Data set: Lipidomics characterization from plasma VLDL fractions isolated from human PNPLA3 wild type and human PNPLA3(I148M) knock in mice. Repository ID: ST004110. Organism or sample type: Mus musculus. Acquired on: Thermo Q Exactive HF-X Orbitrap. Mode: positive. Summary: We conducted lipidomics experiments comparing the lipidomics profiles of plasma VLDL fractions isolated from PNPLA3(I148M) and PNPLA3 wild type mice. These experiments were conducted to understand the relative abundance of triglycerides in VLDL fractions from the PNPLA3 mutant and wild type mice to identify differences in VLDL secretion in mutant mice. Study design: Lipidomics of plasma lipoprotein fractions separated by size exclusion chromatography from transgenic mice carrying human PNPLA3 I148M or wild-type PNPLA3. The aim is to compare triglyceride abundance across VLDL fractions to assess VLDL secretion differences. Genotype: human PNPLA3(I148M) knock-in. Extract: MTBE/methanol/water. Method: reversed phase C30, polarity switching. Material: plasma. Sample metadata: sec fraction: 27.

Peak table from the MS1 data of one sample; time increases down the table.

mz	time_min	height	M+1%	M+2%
226.130	13.44	1.9e5	-	-
229.155	13.44	1.8e5	-	-
513.420	13.44	1.6e5	-	-
739.572	13.46	4.2e5	42	-
281.197	13.46	3.2e5	-	-
725.688	13.46	2.9e5	-	-
744.674	13.46	2.3e5	-	-
798.720	13.46	1.8e5	-	-
420.332	13.46	1.6e5	-	-
268.140	13.46	1.6e5	-	-
299.183	13.47	3.7e5	-	-
253.202	13.47	2.6e5	-	-
726.463	13.47	2.1e5	-	-
388.254	13.47	2.0e5	-	-
302.305	13.47	1.5e5	-	-
239.187	13.48	7.7e5	-	-
408.309	13.48	6.5e5	-	-
688.640	13.48	5.7e5	-	-
255.156	13.48	3.7e5	-	-
256.176	13.48	2.8e5	-	-
251.150	13.48	2.6e5	-	-
267.218	13.48	2.0e5	-	-
272.155	13.48	1.9e5	-	-
822.601	13.50	9.3e5	-	-
221.140	13.50	2.7e5	-	-
315.177	13.50	2.7e5	-	-
304.249	13.50	2.6e5	-	-
254.094	13.50	2.6e5	-	-
295.188	13.50	2.3e5	-	-
267.157	13.50	1.9e5	-	-
241.129	13.50	1.8e5	-	-
807.638	13.51	9.4e5	55	-
208.119	13.51	5.1e5	-	-
743.677	13.51	3.2e5	-	-
818.567	13.51	3.0e5	41	-
610.520	13.51	2.1e5	-	-
244.166	13.51	1.8e5	-	-
705.591	13.53	2.8e5	-	-
668.618	13.53	2.6e5	-	-
399.308	13.53	2.5e5	-	-
212.149	13.53	2.1e5	-	-
329.193	13.53	2.0e5	-	-
632.502	13.53	1.8e5	-	-
570.548	13.53	1.7e5	-	-
246.243	13.53	1.6e5	-	-
521.504	13.55	6.1e5	-	-
721.586	13.55	5.8e5	-	-
733.550	13.55	4.4e5	35	-
705.639	13.55	4.2e5	-	-
251.186	13.55	2.9e5	-	-
213.196	13.55	2.5e5	-	-
231.093	13.55	2.1e5	-	-
844.623	13.55	1.7e5	-	-
256.087	13.55	1.6e5	-	-
204.098	13.56	5.5e5	-	-
823.605	13.56	4.9e5	31	-
710.562	13.56	3.9e5	-	-
203.139	13.56	2.3e5	-	-
364.342	13.56	2.0e5	-	-
265.166	13.56	1.7e5	-	-
206.103	13.57	4.2e5	-	-
213.087	13.57	2.1e5	-	-
211.181	13.57	1.7e5	-	-
262.113	13.57	1.7e5	-	-
227.187	13.60	2.2e5	-	-
226.952	13.60	2.1e5	-	-
306.272	13.60	2.1e5	-	-
469.393	13.60	1.7e5	-	-
265.239	13.60	1.7e5	-	-
253.166	13.62	6.7e5	-	-
742.539	13.62	2.8e5	-	-
339.177	13.62	1.9e5	-	-
409.312	13.62	1.8e5	-	-
202.130	13.63	7.2e5	-	-
355.282	13.63	4.6e5	-	-
718.575	13.63	4.3e5	-	-
766.539	13.63	2.7e5	52	-
269.172	13.63	2.5e5	-	-
772.526	13.63	2.1e5	-	-
432.281	13.63	2.0e5	-	-
239.150	13.65	8.7e5	11	-
223.155	13.65	5.7e5	-	-
211.192	13.65	4.9e5	-	-
227.150	13.65	3.9e5	-	-
780.636	13.65	3.5e5	52	-
776.559	13.65	3.1e5	64	-
344.176	13.65	1.9e5	-	-
209.101	13.66	4.7e5	-	-
209.140	13.66	4.1e5	-	-
279.218	13.66	3.6e5	-	-
241.202	13.66	3.0e5	-	-
255.106	13.66	2.5e5	-	-
215.079	13.66	2.2e5	-	-
665.599	13.66	1.6e5	-	-
365.136	13.68	5.6e5	22	-
522.508	13.68	2.4e5	-	-
689.644	13.68	1.6e5	-	-
333.300	13.69	2.8e5	-	-
205.145	13.69	2.6e5	-	-
477.478	13.69	2.5e5	-	-
751.633	13.69	2.0e5	-	-
281.122	13.69	1.8e5	-	-
237.134	13.69	1.7e5	-	-
369.298	13.69	1.6e5	-	-
799.605	13.71	8.7e5	-	-
211.117	13.71	7.9e5	-	-
225.135	13.71	6.4e5	-	-
285.131	13.71	4.4e5	-	-
267.181	13.71	3.1e5	-	-
774.547	13.71	1.6e5	-	-
413.266	13.72	3.5e5	-	-
237.096	13.72	2.4e5	-	-
341.193	13.72	2.1e5	-	-
323.183	13.72	1.9e5	-	-
350.298	13.72	1.8e5	-	-
659.604	13.72	1.7e5	-	-
232.154	13.72	1.6e5	-	-
297.167	13.72	1.6e5	-	-
337.104	13.74	8.2e5	26	-
680.578	13.74	3.1e5	-	-
350.267	13.74	2.2e5	-	-
288.922	13.74	1.8e5	-	-
790.573	13.75	3.1e5	78	-
275.124	13.75	2.8e5	-	-
536.613	13.76	4.2e5	41	-
237.171	13.76	4.2e5	-	-
207.124	13.76	2.8e5	-	-
240.115	13.76	2.8e5	-	-
735.574	13.76	1.7e5	-	-
205.130	13.78	4.2e5	-	-
285.167	13.78	2.4e5	-	-
263.125	13.78	2.3e5	-	-
255.182	13.78	2.3e5	-	-
341.266	13.78	2.2e5	-	-
517.257	13.78	2.1e5	-	-
277.239	13.78	2.0e5	-	-
219.145	13.78	2.0e5	-	-
311.256	13.78	1.6e5	-	-
250.178	13.79	4.9e5	-	-
323.298	13.79	3.4e5	-	-
722.590	13.79	3.3e5	-	-
336.311	13.79	2.8e5	-	-
816.589	13.79	2.5e5	-	-
800.608	13.79	2.3e5	-	-
746.510	13.81	2.2e5	-	-
227.175	13.82	2.7e5	-	-
236.187	13.82	2.5e5	-	-
344.228	13.82	2.3e5	-	-
813.612	13.82	1.9e5	-	-
761.675	13.82	1.6e5	-	-
303.118	13.84	5.6e5	-	-
299.110	13.84	3.9e5	-	-
215.150	13.84	3.9e5	-	-
889.581	13.84	3.5e5	43	-
239.127	13.84	3.3e5	-	-
754.538	13.84	2.4e5	-	-
230.248	13.84	2.3e5	-	-
797.620	13.84	1.8e5	-	-
629.551	13.85	5.7e5	46	-
538.520	13.85	3.1e5	-	-
730.683	13.85	2.9e5	49	-
269.065	13.85	2.8e5	-	-
233.078	13.85	2.7e5	-	-
207.160	13.85	2.5e5	-	-
276.119	13.85	2.4e5	-	-
224.176	13.85	2.2e5	-	-
310.235	13.85	2.1e5	-	-
243.156	13.85	2.0e5	-	-
235.130	13.85	1.9e5	-	-
520.509	13.85	1.8e5	-	-
217.105	13.87	8.3e5	-	-
371.277	13.87	4.7e5	-	-
273.167	13.87	4.5e5	-	-
253.127	13.87	3.1e5	-	-
911.563	13.87	2.5e5	-	-
269.197	13.87	1.8e5	-	-
252.181	13.87	1.7e5	-	-
309.228	13.87	1.7e5	-	-
211.181	13.87	1.5e5	-	-
820.623	13.88	9.8e5	-	-
215.125	13.88	3.7e5	-	-
283.176	13.88	2.8e5	-	-
213.110	13.88	2.5e5	-	-
214.130	13.88	2.1e5	-	-
276.107	13.88	1.7e5	-	-
240.145	13.88	1.7e5	-	-
658.541	13.90	5.5e5	48	-
241.166	13.90	2.8e5	-	-
549.536	13.90	2.6e5	-	-
505.510	13.90	2.4e5	-	-
283.224	13.90	1.9e5	-	-
235.155	13.90	1.8e5	-	-
311.183	13.90	1.7e5	-	-
279.182	13.90	1.6e5	-	-
715.668	13.91	4.7e5	46	-
798.721	13.91	2.0e5	-	-
821.626	13.92	6.5e5	-	-
759.673	13.92	4.3e5	-	-
268.176	13.92	1.9e5	-	-
343.154	13.92	1.8e5	-	-
